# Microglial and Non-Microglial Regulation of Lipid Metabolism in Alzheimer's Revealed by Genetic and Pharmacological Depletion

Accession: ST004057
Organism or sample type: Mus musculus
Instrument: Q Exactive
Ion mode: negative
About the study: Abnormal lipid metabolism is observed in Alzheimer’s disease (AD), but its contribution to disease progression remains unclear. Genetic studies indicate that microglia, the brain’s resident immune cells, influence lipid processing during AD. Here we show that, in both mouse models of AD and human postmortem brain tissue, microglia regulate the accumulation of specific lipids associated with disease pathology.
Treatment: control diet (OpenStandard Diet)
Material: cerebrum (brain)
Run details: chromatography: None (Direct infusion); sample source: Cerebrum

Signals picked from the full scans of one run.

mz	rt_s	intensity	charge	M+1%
741.428	26	1.4e4	-	-
576.970	26	1.2e4	-	-
870.556	26	9.9e3	-	-
779.576	26	8.9e3	-	-
762.999	26	7.7e3	-	-
774.495	26	1.5e4	-	-
861.591	26	1.3e4	-	-
742.380	26	1.3e4	-	-
786.390	26	1.3e4	-	-
860.523	26	1.2e4	-	-
636.231	26	1.2e4	-	-
894.940	26	1.1e4	-	-
635.280	26	1.1e4	-	-
902.600	26	1.1e4	-	-
602.507	26	1.0e4	-	-
817.499	26	9.9e3	-	-
889.558	26	9.9e3	-	-
651.404	26	9.3e3	-	-
972.768	26	8.7e3	-	-
866.543	27	1.4e4	-	-
678.401	27	1.4e4	-	-
660.446	27	1.3e4	-	-
658.946	27	1.3e4	2	71
577.439	27	1.1e4	-	-
975.918	27	1.1e4	-	-
593.406	27	9.8e3	-	-
563.118	27	9.7e3	-	-
624.951	27	9.0e3	-	-
590.949	27	8.4e3	-	-
725.433	27	1.4e4	-	-
713.993	27	1.3e4	-	-
629.371	27	1.2e4	-	-
781.531	27	1.1e4	-	-
744.951	27	9.2e3	-	-
871.531	28	9.7e3	-	-
734.467	28	7.2e3	-	-
797.438	28	1.0e4	-	-
601.320	28	9.5e3	-	-
865.567	29	1.3e4	-	-
693.442	29	1.2e4	-	-
635.338	30	1.3e4	-	-
632.327	30	9.7e3	-	-
624.971	30	9.6e3	-	-
695.462	30	9.4e3	-	-
712.483	30	8.1e3	-	-
918.831	30	1.0e4	-	-
559.377	30	9.1e3	-	-
768.391	30	8.7e3	-	-
913.577	31	1.1e4	-	-
786.935	31	1.1e4	-	-
863.430	31	9.2e3	-	-
827.451	31	9.2e3	-	-
821.563	32	1.3e4	-	-
846.636	32	8.2e3	-	-
839.503	32	7.4e3	-	-
822.541	32	6.8e3	-	-
692.529	32	1.0e4	-	-
652.344	32	8.5e3	-	-
877.624	33	7.9e3	-	-
844.529	34	1.3e4	-	-
591.949	34	1.2e4	-	-
790.935	34	9.1e3	-	-
937.380	34	8.6e3	-	-
792.526	34	1.3e4	-	-
740.007	34	1.3e4	-	-
767.304	34	1.2e4	-	-
743.539	34	1.2e4	-	-
781.531	34	1.1e4	-	-
624.952	34	1.1e4	-	-
602.409	34	1.1e4	-	-
862.553	34	1.1e4	-	-
852.528	34	1.0e4	-	-
988.841	34	9.7e3	-	-
635.280	34	9.5e3	-	-
677.790	34	9.3e3	-	-
991.915	34	8.7e3	-	-
711.474	34	8.6e3	-	-
759.977	35	1.3e4	-	-
918.539	35	9.7e3	-	-
590.949	35	9.0e3	-	-
577.439	35	8.8e3	-	-
794.506	36	1.3e4	-	-
864.981	36	1.3e4	-	-
786.390	36	1.0e4	-	-
659.444	36	8.9e3	-	-
768.543	36	7.9e3	-	-
860.523	37	1.3e4	-	-
791.936	37	1.3e4	-	-
893.618	37	1.1e4	-	-
865.566	37	1.0e4	-	-
744.380	37	1.0e4	-	-
845.607	37	9.4e3	-	-
835.404	37	9.1e3	-	-
758.493	37	9.0e3	-	-
690.461	37	1.0e4	-	-
622.357	37	8.2e3	-	-
575.945	38	9.0e3	-	-
846.550	38	9.4e3	-	-
663.423	38	7.9e3	-	-
827.453	39	1.3e4	-	-
632.327	39	1.2e4	-	-
728.375	39	1.1e4	-	-
771.390	39	9.9e3	-	-
557.333	40	9.3e3	-	-
700.497	40	1.4e4	-	-
601.320	40	1.2e4	-	-
624.971	40	9.4e3	-	-
695.359	41	1.3e4	-	-
734.488	41	9.3e3	-	-
576.970	41	7.5e3	-	-
784.503	41	1.5e4	-	-
646.436	41	1.5e4	-	-
660.446	41	1.4e4	-	-
862.553	41	1.2e4	-	-
937.380	41	1.1e4	-	-
781.531	41	1.1e4	-	-
647.429	41	9.8e3	-	-
821.563	41	8.9e3	-	-
742.421	42	1.2e4	-	-
908.637	42	1.1e4	-	-
758.932	42	9.8e3	-	-
641.474	42	9.1e3	-	-
580.961	42	1.3e4	-	-
590.949	42	9.2e3	-	-
636.230	42	8.3e3	-	-
618.404	43	8.7e3	-	-
889.558	43	1.2e4	-	-
571.495	43	1.1e4	-	-
734.969	43	1.1e4	-	-
834.567	43	1.0e4	-	-
874.604	43	9.3e3	-	-
624.951	43	9.2e3	-	-
918.831	43	8.6e3	-	-
608.317	44	1.2e4	-	-
739.168	44	1.1e4	-	-
797.438	44	9.8e3	-	-
657.532	44	9.8e3	-	-
627.451	45	1.5e4	-	-
729.526	45	1.3e4	-	-
866.517	45	1.5e4	-	-
693.442	45	1.1e4	-	-
839.503	45	1.1e4	-	-
669.455	45	9.9e3	-	-
774.934	46	1.2e4	-	-
843.530	46	9.5e3	-	-
996.971	46	9.4e3	-	-
676.441	47	1.0e4	-	-
767.516	47	9.6e3	-	-
697.354	47	8.8e3	-	-
793.501	48	1.5e4	-	-
814.594	48	1.4e4	-	-
571.494	48	1.2e4	-	-
796.985	48	1.2e4	-	-
782.491	48	1.1e4	-	-
574.312	48	1.1e4	-	-
636.231	48	1.1e4	-	-
646.435	48	9.9e3	-	-
728.375	48	8.9e3	-	-
833.647	48	7.9e3	-	-
758.932	48	1.3e4	-	-
846.637	48	1.2e4	-	-
770.950	48	8.8e3	-	-
659.445	49	1.4e4	-	-
591.949	49	1.4e4	-	-
607.359	49	1.3e4	-	-
766.393	49	1.2e4	-	-
624.951	49	1.1e4	-	-
619.398	49	1.1e4	-	-
599.526	49	1.1e4	-	-
893.618	49	9.7e3	-	-
577.439	50	1.4e4	-	-
559.377	50	1.1e4	-	-
974.828	50	9.6e3	-	-
977.784	50	1.5e4	-	-
690.461	50	1.5e4	-	-
937.380	50	1.4e4	-	-
678.401	50	1.3e4	-	-
696.478	50	1.2e4	-	-
691.455	50	1.2e4	-	-
845.607	50	1.2e4	-	-
649.385	50	1.2e4	-	-
828.510	50	1.2e4	-	-
758.494	50	1.1e4	-	-
658.442	50	1.1e4	2	127
629.489	50	1.0e4	-	-
726.426	50	9.8e3	-	-
754.572	51	1.3e4	-	-
651.385	51	1.1e4	-	-
892.945	51	1.1e4	-	-
558.330	51	1.1e4	-	-
899.525	52	1.4e4	-	-
743.539	52	1.3e4	-	-
603.403	52	1.2e4	-	-
776.434	52	1.1e4	-	-
874.604	52	1.1e4	-	-
918.831	52	1.1e4	-	-
605.246	52	1.1e4	-	-
742.421	52	1.1e4	-	-
695.359	52	1.0e4	-	-
804.573	52	1.0e4	-	-
866.517	52	1.3e4	-	-
662.431	52	9.1e3	-	-
862.554	53	1.3e4	-	-
762.999	53	1.2e4	-	-
728.375	53	9.4e3	-	-
781.531	54	1.3e4	-	-
569.198	54	1.1e4	-	-
819.515	54	1.3e4	-	-
720.857	54	1.2e4	-	-
624.971	54	1.2e4	-	-
908.637	54	1.1e4	-	-
797.439	54	9.2e3	-	-
574.974	55	1.3e4	-	-
782.491	55	1.3e4	-	-
797.513	55	1.2e4	-	-
860.541	55	9.2e3	-	-
679.073	55	8.5e3	-	-
635.338	55	1.4e4	-	-
791.936	55	1.4e4	-	-
593.448	55	1.4e4	-	-
573.328	55	1.3e4	-	-
819.532	55	1.3e4	-	-
686.855	55	1.2e4	-	-
867.518	55	1.2e4	-	-
971.939	55	1.0e4	-	-
652.344	55	9.9e3	-	-
608.960	55	9.5e3	-	-
786.390	55	9.5e3	-	-
866.543	56	1.3e4	-	-
876.584	56	1.3e4	-	-
659.535	56	1.1e4	-	-
667.942	56	1.3e4	-	-
657.532	56	1.3e4	-	-
774.934	56	1.2e4	-	-
759.977	56	1.1e4	-	-
610.449	57	1.3e4	-	-
785.488	58	1.3e4	-	-
568.265	58	9.6e3	-	-
784.504	58	1.3e4	-	-
889.558	58	1.1e4	-	-
856.927	58	1.1e4	-	-
585.432	59	1.2e4	-	-
743.439	59	9.6e3	-	-
700.497	60	1.5e4	-	-
651.385	60	1.4e4	-	-
576.969	60	1.4e4	-	-
692.529	60	1.3e4	-	-
779.575	60	1.3e4	-	-
619.398	60	1.3e4	-	-
786.390	60	1.2e4	-	-
602.507	60	1.2e4	-	-
795.515	60	1.1e4	-	-
663.423	60	1.1e4	-	-
770.950	60	1.1e4	-	-
893.618	60	1.1e4	-	-
622.357	60	9.8e3	-	-
590.949	60	1.3e4	-	-
624.951	60	1.1e4	-	-
818.580	60	1.0e4	-	-
581.431	62	1.3e4	-	-
741.428	62	1.5e4	-	-
762.998	62	1.4e4	-	-
692.958	62	1.3e4	-	-
866.517	62	1.3e4	-	-
634.946	62	8.8e3	-	-
559.294	63	1.4e4	-	-
861.591	63	1.3e4	-	-
891.924	63	1.2e4	-	-
899.526	63	1.2e4	-	-
908.940	63	8.8e3	-	-
874.604	64	1.1e4	-	-
619.398	64	9.9e3	-	-
678.401	65	1.4e4	-	-
866.543	65	1.2e4	-	-
789.525	65	1.0e4	-	-
876.427	65	9.2e3	-	-
856.506	65	9.1e3	-	-
860.540	65	8.9e3	-	-
685.500	65	1.5e4	-	-
556.314	65	1.4e4	-	-
627.451	65	1.3e4	-	-
680.954	65	1.2e4	-	-
779.576	65	1.1e4	-	-
728.375	65	1.1e4	-	-
722.969	65	1.0e4	-	-
839.503	65	9.8e3	-	-
686.854	65	9.3e3	-	-
872.838	65	7.7e3	-	-
974.827	66	1.1e4	-	-
584.949	66	1.0e4	-	-
911.559	66	1.4e4	-	-
754.572	66	1.4e4	-	-
781.531	66	1.2e4	-	-
845.607	66	1.1e4	-	-
657.532	66	1.1e4	-	-
848.634	66	1.1e4	-	-
649.385	66	1.1e4	-	-
636.231	66	1.0e4	-	-
759.977	67	1.3e4	-	-
826.431	68	1.2e4	-	-
590.949	69	1.3e4	-	-
752.846	69	9.7e3	-	-
844.530	69	1.5e4	-	-
669.456	69	1.4e4	-	-
696.477	69	1.2e4	-	-
720.856	69	1.0e4	-	-
601.320	70	1.4e4	-	-
774.934	70	1.3e4	-	-
659.446	70	1.1e4	-	-
700.497	70	1.1e4	-	-
795.514	71	1.3e4	-	-
793.501	71	1.2e4	-	-
861.638	71	1.1e4	-	-
974.827	71	1.0e4	-	-
786.390	71	1.0e4	-	-
835.403	71	9.4e3	-	-
647.429	71	1.1e4	-	-
635.338	71	9.2e3	-	-
804.536	72	1.3e4	-	-
604.252	72	1.3e4	-	-
854.931	72	8.7e3	-	-
871.531	73	1.4e4	-	-
848.634	73	1.3e4	-	-
734.488	73	1.2e4	-	-
652.344	73	9.8e3	-	-
762.999	73	1.5e4	-	-
743.539	73	1.1e4	-	-
756.934	73	1.0e4	-	-
866.543	74	1.1e4	-	-
678.401	74	1.1e4	-	-
797.513	75	1.4e4	-	-
608.317	75	1.3e4	-	-
627.451	75	1.2e4	-	-
607.359	75	1.2e4	-	-
602.409	75	9.8e3	-	-
954.924	75	7.6e3	-	-
574.974	75	1.3e4	-	-
722.968	75	1.0e4	-	-
696.477	76	1.5e4	-	-
795.515	76	1.3e4	-	-
605.246	76	1.3e4	-	-
790.955	76	1.1e4	-	-
676.440	77	1.5e4	-	-
867.518	77	1.4e4	-	-
781.531	77	1.1e4	-	-
663.423	77	1.0e4	-	-
574.378	78	1.4e4	-	-
874.604	78	1.3e4	-	-
848.634	78	1.3e4	-	-
674.967	78	1.1e4	-	-
726.425	79	1.5e4	-	-
576.969	79	1.4e4	-	-
603.403	79	1.4e4	-	-
568.265	79	1.4e4	-	-
896.978	79	1.4e4	-	-
632.327	79	1.3e4	-	-
843.591	79	1.3e4	-	-
646.436	79	1.2e4	-	-
890.928	79	1.2e4	-	-
856.927	79	1.2e4	-	-
556.314	79	1.2e4	-	-
629.372	79	1.2e4	-	-
817.500	79	1.1e4	-	-
844.531	79	1.3e4	-	-
626.966	80	1.1e4	-	-
575.371	80	1.1e4	-	-
793.435	81	1.3e4	-	-
899.525	82	1.1e4	-	-
814.593	82	1.3e4	-	-
793.501	82	1.3e4	-	-
607.359	82	1.2e4	-	-
865.566	82	1.2e4	-	-
789.525	82	1.2e4	-	-
779.575	82	1.1e4	-	-
907.924	82	1.0e4	-	-
599.526	83	1.4e4	-	-
819.514	83	1.3e4	-	-
795.515	83	1.2e4	-	-
575.955	83	1.2e4	-	-
587.369	83	1.1e4	-	-
920.921	83	1.1e4	-	-
796.558	83	1.1e4	-	-
700.498	83	1.0e4	-	-
927.933	83	9.7e3	-	-
990.921	83	9.1e3	-	-
833.650	83	8.4e3	-	-
862.553	83	1.4e4	-	-
752.846	83	1.1e4	-	-
908.637	83	8.6e3	-	-
686.854	84	9.8e3	-	-
692.375	84	1.0e4	-	-
819.532	85	1.3e4	-	-
651.385	85	1.3e4	-	-
554.188	86	1.3e4	-	-
913.577	86	1.3e4	-	-
635.281	86	1.2e4	-	-
692.958	87	1.5e4	-	-
940.826	87	1.2e4	-	-
895.333	87	1.5e4	-	-
576.970	88	1.1e4	-	-
